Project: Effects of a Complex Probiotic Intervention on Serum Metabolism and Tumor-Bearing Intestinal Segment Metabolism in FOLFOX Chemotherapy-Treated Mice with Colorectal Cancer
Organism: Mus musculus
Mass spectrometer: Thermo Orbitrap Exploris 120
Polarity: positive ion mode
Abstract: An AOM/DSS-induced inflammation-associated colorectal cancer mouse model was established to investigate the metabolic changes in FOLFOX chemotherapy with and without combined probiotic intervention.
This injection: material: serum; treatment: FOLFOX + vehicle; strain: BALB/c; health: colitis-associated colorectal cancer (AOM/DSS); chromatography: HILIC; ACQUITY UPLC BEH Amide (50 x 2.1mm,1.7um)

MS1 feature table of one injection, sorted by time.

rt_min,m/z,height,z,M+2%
1.27,419.552,4.2e5,-,-
1.27,152.022,4.0e5,-,-
1.27,114.034,3.7e5,-,-
1.27,1111.590,3.6e5,-,-
1.27,604.064,3.6e5,-,-
1.27,611.185,2.9e5,-,-
1.27,557.052,2.3e5,-,-
1.27,871.628,2.2e5,-,-
1.27,985.072,2.1e5,-,-
1.27,268.104,2.1e5,-,-
1.27,552.559,1.8e5,-,-
1.27,1030.087,1.7e5,-,-
1.27,421.549,1.5e5,-,-
1.27,899.659,1.3e5,-,-
1.27,758.222,1.3e5,-,-
1.27,178.040,1.3e5,-,-
1.27,1069.081,1.3e5,-,-
1.27,722.053,1.3e5,-,-
1.27,163.042,1.2e5,-,-
1.27,334.924,1.0e5,-,-
1.28,554.057,1.7e6,-,-
1.28,875.072,1.4e6,-,-
1.28,555.055,1.0e6,-,-
1.28,136.048,9.2e5,-,-
1.28,339.047,7.2e5,-,-
1.28,608.058,5.3e5,-,-
1.28,1115.584,5.3e5,-,-
1.28,1033.082,5.3e5,1,78
1.28,878.067,4.8e5,-,-
1.28,1186.103,4.6e5,-,-
1.28,343.295,4.5e5,1,-
1.28,1117.581,2.9e5,-,-
1.28,549.064,2.9e5,-,-
1.28,712.568,2.7e5,-,-
1.28,876.567,2.2e5,-,-
1.28,114.053,2.1e5,-,-
1.28,601.070,2.1e5,-,-
1.28,551.561,2.0e5,-,-
1.28,364.551,1.9e5,-,-
1.28,554.557,1.8e5,-,-
1.28,803.087,1.8e5,-,-
1.28,1115.082,1.7e5,-,-
1.28,416.556,1.6e5,-,-
1.28,132.455,1.6e5,-,-
1.28,868.083,1.5e5,-,-
1.28,780.552,1.5e5,-,-
1.28,132.677,1.5e5,-,-
1.28,132.899,1.3e5,-,-
1.29,161.059,2.6e5,-,-
1.29,875.572,2.4e5,-,-
1.29,371.167,2.3e5,-,-
1.29,114.082,2.2e5,-,-
1.29,686.201,2.1e5,-,-
1.29,980.744,1.6e5,-,-
1.31,609.056,5.8e5,1,-
1.31,1191.095,5.1e5,-,-
1.31,983.075,4.2e5,-,-
1.31,259.092,3.8e5,-,-
1.31,713.132,2.5e5,-,-
1.31,1037.077,2.2e5,-,-
1.31,392.051,1.6e5,-,-
1.31,925.078,1.5e5,-,-
1.31,909.408,1.3e5,-,-
1.31,193.061,1.2e5,-,-
1.32,112.050,5.6e5,-,-
1.32,452.045,3.0e5,-,-
1.32,654.072,2.0e5,-,-
1.32,1088.083,1.8e5,-,-
1.32,223.071,1.7e5,-,-
1.32,1086.750,1.5e5,-,-
1.32,999.744,1.2e5,-,-
1.32,1088.748,1.2e5,-,-
1.33,89.962,3.3e5,-,-
1.33,722.016,2.3e5,-,-
1.33,90.073,1.6e5,-,-
1.33,908.078,1.3e5,-,-
1.33,267.065,8.6e4,-,-
1.34,258.108,3.7e5,-,-
1.34,456.405,2.2e5,-,-
1.34,471.556,1.5e5,-,-
1.34,428.072,1.4e5,-,-
1.34,562.524,9.6e4,-,-
1.34,339.134,9.1e4,-,-
1.35,1038.075,1.7e5,-,-
1.35,482.324,1.3e5,-,-
1.35,101.071,1.2e5,-,-
1.35,910.740,9.1e4,-,-
1.36,263.103,5.4e5,-,-
1.36,472.342,2.3e5,-,-
1.36,714.565,2.1e5,-,-
1.36,143.081,1.4e5,-,-
1.36,536.165,1.4e5,-,-
1.36,498.058,1.1e5,-,-
1.36,160.060,1.1e5,-,-
1.36,367.548,9.7e4,-,-
1.37,822.069,1.4e5,-,-
1.37,307.107,1.3e5,-,-
1.37,186.076,1.2e5,-,-
1.37,1195.586,1.1e5,-,-
1.37,158.060,9.7e4,-,-
1.37,903.577,9.5e4,-,-
1.38,454.389,1.2e6,1,-
1.38,622.407,1.7e5,-,-
1.38,1086.087,1.4e5,-,-
1.38,819.738,1.2e5,-,-
1.38,1030.087,1.1e5,-,-
1.38,279.093,9.9e4,-,-
1.40,997.746,1.5e5,-,-
1.40,1114.088,1.4e5,-,-
1.40,818.072,1.1e5,-,-
1.40,1000.410,9.8e4,-,-
1.42,158.117,1.0e6,-,-
1.42,1036.078,2.6e5,-,-
1.42,336.225,1.3e5,-,-
1.42,442.389,1.2e5,-,-
1.43,448.342,2.6e6,1,-
1.43,394.048,1.4e5,-,-
1.43,926.078,1.3e5,-,-
1.43,1116.082,1.3e5,1,-
1.44,998.413,1.8e5,-,-
1.44,612.182,1.7e5,-,-
1.45,102.128,2.5e6,-,-
1.45,226.082,1.7e6,1,-
1.45,170.970,2.7e5,-,-
1.45,440.373,1.9e5,-,-
1.45,1113.087,1.3e5,-,-
1.45,1029.090,1.3e5,-,-
1.45,127.073,1.0e5,-,-
1.46,89.738,1.3e6,-,-
1.46,452.374,8.7e5,1,-
1.46,450.359,3.7e5,1,-
1.46,87.044,2.5e5,-,-
1.46,86.175,8.3e4,-,-
1.47,90.410,1.1e6,-,-
1.47,353.232,1.4e5,-,-
1.47,1069.085,1.2e5,-,-
1.48,775.574,2.0e6,1,-
1.48,861.683,1.2e5,-,-
1.48,859.668,1.1e5,-,-
1.49,831.637,1.1e6,1,-
1.49,89.849,7.9e5,-,-
1.49,808.564,1.5e5,-,-
1.49,447.330,1.4e5,-,-
1.49,277.216,1.1e5,-,-
1.50,90.521,1.1e6,-,-
1.50,980.585,1.2e5,-,-
1.50,334.924,1.1e5,-,-
1.52,90.410,2.4e6,-,-
1.52,116.045,1.7e6,-,-
1.52,90.186,9.9e5,-,-
1.52,181.033,4.6e5,-,-
1.52,203.015,2.7e5,-,-
1.52,290.129,2.5e5,-,-
1.52,89.290,2.3e5,-,-
1.52,273.102,2.3e5,-,-
1.52,841.714,2.2e5,1,-
1.52,88.051,1.6e5,-,-
1.52,218.989,1.2e5,-,-
1.52,222.097,1.1e5,-,-
1.52,492.417,9.1e4,-,-
1.53,89.514,8.7e5,-,-
1.53,176.078,6.2e5,-,-
1.53,414.358,5.5e5,1,-
1.53,446.326,3.9e5,-,-
1.53,317.095,2.3e5,-,-
1.53,334.122,1.9e5,-,-
1.53,173.085,1.7e5,-,-
1.53,871.588,1.5e5,-,-
1.53,89.402,1.2e5,-,-
1.53,791.090,1.1e5,-,-
1.53,244.079,1.1e5,-,-
1.54,594.376,2.0e5,-,-
1.54,819.637,2.0e5,-,-
1.54,952.098,1.7e5,-,-
1.54,828.606,1.6e5,-,-
1.54,870.589,1.6e5,-,-
1.54,1193.600,1.1e5,-,-
1.55,833.652,2.4e6,1,-
1.55,78.399,1.1e6,-,-
1.55,791.605,3.3e5,1,-
1.55,412.342,3.3e5,-,-
1.55,801.589,1.9e5,1,-
1.55,144.102,9.7e4,-,-
1.56,89.849,1.1e6,-,-
1.56,422.327,8.2e5,1,-
1.56,89.625,4.3e5,-,-
1.56,839.700,3.5e5,1,-
1.56,313.139,2.1e5,-,-
1.56,808.740,1.8e5,-,-
1.56,820.406,1.6e5,-,-
1.56,80.948,1.2e5,-,-
1.56,126.055,1.0e5,-,-
1.56,808.719,1.0e5,-,-
1.57,89.738,2.2e6,-,-
1.57,779.605,1.1e6,1,-
1.57,829.619,7.3e5,1,-
1.57,825.684,4.4e5,1,-
1.57,845.593,2.2e5,1,-
1.57,85.076,1.6e5,-,-
1.57,443.057,1.5e5,-,-
1.57,92.629,1.0e5,-,-
1.58,90.297,1.3e6,-,-
1.58,827.701,1.0e6,1,15
1.58,813.763,7.6e5,1,-
1.58,820.638,1.8e5,-,-
1.58,823.666,1.5e5,-,-
1.58,92.852,9.2e4,-,-
1.59,835.666,2.6e6,1,18
1.59,133.072,1.1e6,-,-
1.59,793.621,9.0e5,1,24
1.59,271.092,4.7e5,-,-
1.59,821.652,3.6e5,1,-
1.59,155.054,2.8e5,-,-
1.59,827.603,2.5e5,-,-
1.59,301.139,2.0e5,-,-
1.59,804.662,1.3e5,-,-
1.59,420.310,1.3e5,-,-
1.59,121.032,1.2e5,-,-
1.59,610.055,1.1e5,-,-
1.60,735.628,5.2e5,-,-
1.60,803.694,2.9e5,-,-
1.60,850.626,1.8e5,-,-
1.60,979.415,1.7e5,-,-
1.60,838.683,1.6e5,-,-
1.60,819.738,1.2e5,-,-
1.60,581.365,1.2e5,-,-
1.60,719.016,1.1e5,-,-
1.60,853.640,9.1e4,-,-
1.62,90.521,2.9e6,-,-
1.62,90.186,2.8e6,-,-
1.62,90.297,1.4e6,-,-
1.62,90.633,6.8e5,-,-
1.62,88.853,5.6e5,-,-
1.62,908.078,1.3e5,-,-
1.62,203.423,1.1e5,-,-
1.62,132.455,1.0e5,-,-
1.63,78.399,2.7e6,-,-
1.63,89.962,2.4e5,-,-
1.63,1069.749,1.5e5,-,-
1.63,360.976,1.2e5,-,-
1.63,549.064,1.2e5,-,-
1.63,387.329,1.2e5,-,-
1.63,86.847,1.1e5,-,-
1.64,102.128,3.0e6,-,-
1.64,464.386,3.2e5,-,-
1.64,908.743,1.5e5,-,-
1.64,137.046,1.2e5,-,-
1.64,341.008,9.9e4,-,-
1.65,81.290,1.7e6,-,-
1.65,394.295,1.2e6,1,-
1.65,100.039,4.6e5,-,-
1.65,706.513,1.7e5,-,-
1.65,90.073,1.4e5,-,-
1.65,1069.083,1.2e5,-,-
1.65,719.099,1.0e5,-,-
1.66,78.175,1.2e6,-,-
1.66,130.065,8.0e5,-,-
1.66,114.055,1.7e5,-,-
1.66,714.028,1.2e5,-,-
1.67,1036.078,1.5e5,-,-
1.67,827.060,1.3e5,-,-
1.68,139.050,3.1e6,-,-
1.68,81.066,1.9e6,-,-
1.68,121.040,1.5e6,-,-
1.68,79.008,1.1e6,-,-
1.68,240.071,9.9e5,-,-
1.68,166.086,9.7e5,-,-
1.68,251.048,4.8e5,-,-
1.68,84.081,4.4e5,-,-
1.68,128.070,4.0e5,-,-
1.68,144.065,2.3e5,-,-
1.69,771.638,3.4e6,1,-
1.69,773.652,3.2e6,1,13
1.69,797.653,2.9e6,1,-
1.69,87.295,1.6e6,-,-
1.69,112.050,1.5e6,-,-
1.69,84.181,1.5e6,-,-
1.69,76.039,1.1e6,-,-
1.69,735.995,1.1e6,-,-
1.69,118.032,1.1e6,-,-
1.69,733.993,1.0e6,-,-
1.69,264.108,9.4e5,-,-
1.69,159.076,8.2e5,-,-
1.69,87.407,8.2e5,-,-
1.69,87.071,8.0e5,-,-
1.69,769.616,6.8e5,-,-
1.69,830.678,6.7e5,-,-
1.69,84.292,6.7e5,-,-
1.69,580.362,6.7e5,-,-
1.69,83.957,6.3e5,-,-
1.69,741.590,6.1e5,-,-
1.69,609.466,5.8e5,-,-
1.69,87.519,4.3e5,-,-
1.69,78.622,3.9e5,-,-
1.69,97.076,3.6e5,-,-
1.69,87.183,3.4e5,-,-
1.69,151.061,3.1e5,-,-
1.69,132.102,2.7e5,-,-
1.70,677.560,2.6e6,1,-
1.70,298.114,2.3e6,-,-
1.70,81.178,2.3e6,-,-
1.70,802.686,1.7e6,-,-
1.70,751.575,1.4e6,1,-
1.70,851.636,1.2e6,-,-
1.70,84.405,9.2e5,-,-
1.70,392.279,7.0e5,-,-
1.70,807.569,6.8e5,-,-
1.70,80.842,5.1e5,-,-
1.70,82.847,5.0e5,-,-
1.70,777.593,4.6e5,-,-
1.70,84.516,4.6e5,-,-
1.71,769.561,3.5e6,1,22
1.71,78.063,3.0e6,-,-
1.71,767.542,1.5e6,-,-
1.71,115.087,1.5e6,-,-
1.71,536.406,1.1e6,-,-
1.71,80.618,8.7e5,-,-
1.71,803.663,7.5e5,1,-
1.71,358.295,6.5e5,-,-
1.72,76.618,2.0e6,-,-
1.72,81.513,1.4e6,-,-
1.72,206.045,1.1e6,-,-
1.72,783.569,7.4e5,-,-
1.72,126.066,5.9e5,-,-
1.74,1079.861,1.3e6,2,-
1.74,736.567,1.3e6,2,-
1.74,1067.355,1.3e6,-,-
1.74,713.557,6.2e5,-,-
1.74,762.590,5.1e5,-,-
1.75,1073.834,1.8e6,2,-
1.75,79.733,1.6e6,-,-
1.75,699.539,7.8e5,-,-
1.75,79.844,6.4e5,-,-
1.75,155.174,5.0e5,-,-
1.76,1065.850,2.5e6,2,-
1.76,176.019,1.7e6,-,-
1.76,714.562,1.6e6,-,-
1.76,703.082,1.4e6,3,-
1.76,721.541,1.4e6,-,-
1.76,704.086,1.3e6,-,-
1.76,801.539,1.0e6,-,-
1.76,82.393,7.0e5,-,-
1.76,175.891,6.9e5,-,-
1.76,811.602,6.4e5,-,-
1.76,176.146,5.9e5,-,-
1.76,526.429,5.8e5,-,-
1.76,176.142,4.7e5,-,-
1.76,82.504,4.6e5,-,-
1.77,508.376,3.4e6,1,-
1.77,302.214,2.7e6,-,-
1.77,571.355,2.5e6,-,-
1.77,182.048,2.0e6,-,-
1.77,78.510,1.8e6,-,-
1.77,77.950,1.7e6,-,-
1.77,371.264,1.4e6,2,-
1.77,175.896,1.2e6,-,-
1.77,80.618,1.1e6,-,-
1.78,739.511,2.0e6,1,-
1.78,687.542,1.6e6,1,-
1.78,724.548,1.5e6,-,-
1.78,636.496,6.8e5,-,-
1.78,80.729,5.5e5,-,-
1.78,279.159,4.5e5,-,-
1.78,199.180,3.6e5,-,-
1.79,76.730,2.4e6,-,-
1.79,711.542,2.1e6,1,-
1.79,572.372,1.4e6,1,-
1.79,174.102,9.6e5,-,-
1.79,622.478,9.5e5,-,-
1.79,674.530,9.1e5,-,-
1.79,195.076,8.6e5,-,-
1.79,590.381,6.8e5,-,-
1.79,76.841,4.6e5,-,-
1.80,1111.673,3.1e6,1,50
1.80,506.360,2.4e6,1,-
1.80,606.296,2.3e6,-,-
1.80,1135.668,1.4e6,1,-
1.80,727.514,1.2e6,-,-
1.80,984.225,8.2e5,-,-
1.80,634.481,8.2e5,-,-
1.80,834.598,5.9e5,-,-
1.80,151.032,4.0e5,-,-
1.81,590.322,3.6e6,-,-
1.81,111.055,2.5e6,-,-
1.81,75.061,2.1e6,-,-
1.81,536.370,1.3e6,-,-
1.81,247.107,1.2e6,-,-
1.81,697.523,8.9e5,-,-
1.81,713.496,8.5e5,-,-
1.81,75.172,8.0e5,-,-
1.81,633.448,5.9e5,-,-
1.81,122.081,4.4e5,-,-
1.81,90.091,3.6e5,-,-
1.82,582.295,3.3e6,1,-
1.82,494.360,3.0e6,1,-
1.82,342.264,2.9e6,1,-
1.82,673.526,2.3e6,-,-
1.82,108.056,1.7e6,-,-
1.82,525.426,1.3e6,-,-
1.82,125.071,1.3e6,-,-
